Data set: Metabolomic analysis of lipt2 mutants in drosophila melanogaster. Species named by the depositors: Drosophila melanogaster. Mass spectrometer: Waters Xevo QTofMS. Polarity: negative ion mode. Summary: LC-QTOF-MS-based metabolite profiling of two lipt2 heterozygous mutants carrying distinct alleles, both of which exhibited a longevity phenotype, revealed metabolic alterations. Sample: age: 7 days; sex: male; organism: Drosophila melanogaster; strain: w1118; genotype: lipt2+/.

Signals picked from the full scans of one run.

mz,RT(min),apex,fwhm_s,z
244.156,13.13,1.1e1,3,-
154.998,13.14,5.1e0,6,-
142.348,13.14,3.6e0,2,-
102.956,13.15,8.1e0,8,-
120.046,13.19,4.1e0,5,-
144.977,13.21,5.1e0,3,-
236.091,13.22,6.1e0,7,-
101.026,13.27,3.0e0,7,-
173.116,13.28,6.1e0,8,-
114.058,13.28,2.0e0,9,-
217.009,13.29,1.1e1,7,-
184.105,13.31,3.0e0,6,-
155.070,13.32,8.1e0,3,-
156.105,13.32,4.8e0,8,-
128.957,13.33,1.5e1,17,-
120.038,13.33,5.1e0,4,-
125.040,13.35,6.1e0,7,-
129.974,13.35,2.0e0,8,-
262.973,13.38,4.1e0,5,-
129.095,13.38,3.0e0,3,-
61.017,13.40,4.1e0,13,-
145.060,13.40,2.0e0,9,-
158.989,13.45,9.9e0,10,-
102.956,13.48,8.5e0,8,-
60.016,13.49,9.1e0,8,-
298.191,13.50,2.0e0,6,-
91.002,13.52,6.1e0,6,-
104.956,13.54,4.0e0,6,-
244.156,13.54,3.0e0,4,-
96.965,13.55,6.1e0,6,-
102.959,13.57,9.1e0,9,-
103.039,13.57,7.1e0,2,-
120.038,13.57,4.1e0,9,-
209.007,13.59,7.1e0,6,-
105.021,13.60,5.1e0,11,-
143.506,13.60,2.0e0,6,-
87.045,13.61,6.1e0,4,-
134.045,13.61,3.0e0,4,-
116.973,13.63,8.1e0,6,-
212.994,13.64,3.0e0,5,-
154.092,13.67,5.1e0,5,-
70.945,13.67,3.0e0,13,-
262.982,13.67,3.0e0,4,-
60.015,13.70,1.2e1,7,-
170.079,13.70,4.1e0,6,-
168.995,13.71,5.1e0,6,-
179.055,13.71,4.1e0,6,-
125.041,13.73,5.1e0,4,-
142.717,13.73,3.0e0,8,-
208.996,13.74,5.6e0,2,-
244.155,13.74,4.1e0,6,-
184.095,13.77,6.1e0,5,-
91.005,13.80,1.0e1,8,-
116.968,13.80,5.1e0,4,-
101.025,13.80,3.0e0,4,-
286.203,13.81,5.1e0,3,-
96.962,13.82,6.1e0,7,-
202.992,13.82,4.1e0,6,-
155.070,13.83,7.1e0,13,-
143.027,13.84,8.1e0,6,-
717.269,13.84,6.1e0,4,-
229.052,13.84,4.2e0,6,-
128.959,13.85,1.3e1,5,-
158.994,13.85,6.1e0,13,-
113.986,13.87,5.1e0,7,-
202.992,13.87,4.1e0,6,-
116.974,13.89,6.1e0,6,-
249.067,13.90,1.1e1,2,-
264.155,13.92,3.0e0,4,-
201.154,13.92,3.0e0,8,-
105.015,13.92,3.0e0,10,-
297.048,13.94,1.4e1,7,-
125.041,13.94,8.9e0,7,-
299.043,13.94,8.1e0,5,-
262.982,13.95,3.0e0,8,-
202.090,13.95,2.0e0,6,-
128.003,13.96,1.0e1,8,-
817.334,13.96,3.0e0,6,-
348.213,13.96,2.0e0,6,-
128.007,13.98,9.9e0,11,-
131.946,13.98,5.1e0,6,-
288.182,13.98,2.4e0,6,-
158.988,13.99,8.1e0,10,-
309.169,14.01,7.0e0,10,-
223.022,14.02,1.0e1,8,-
87.043,14.02,6.1e0,6,-
154.092,14.02,5.1e0,8,-
73.026,14.02,3.0e0,8,-
105.020,14.03,5.1e0,12,-
126.933,14.05,3.0e0,6,-
255.225,14.06,7.6e0,3,-
227.157,14.06,7.1e0,7,-
141.236,14.06,5.1e0,9,-
143.108,14.08,1.5e1,7,-
96.968,14.08,9.1e0,5,-
120.045,14.08,6.1e0,6,-
116.976,14.09,2.6e0,5,-
129.007,14.10,4.1e0,5,-
60.019,14.11,1.0e1,3,-
103.036,14.11,2.0e0,5,-
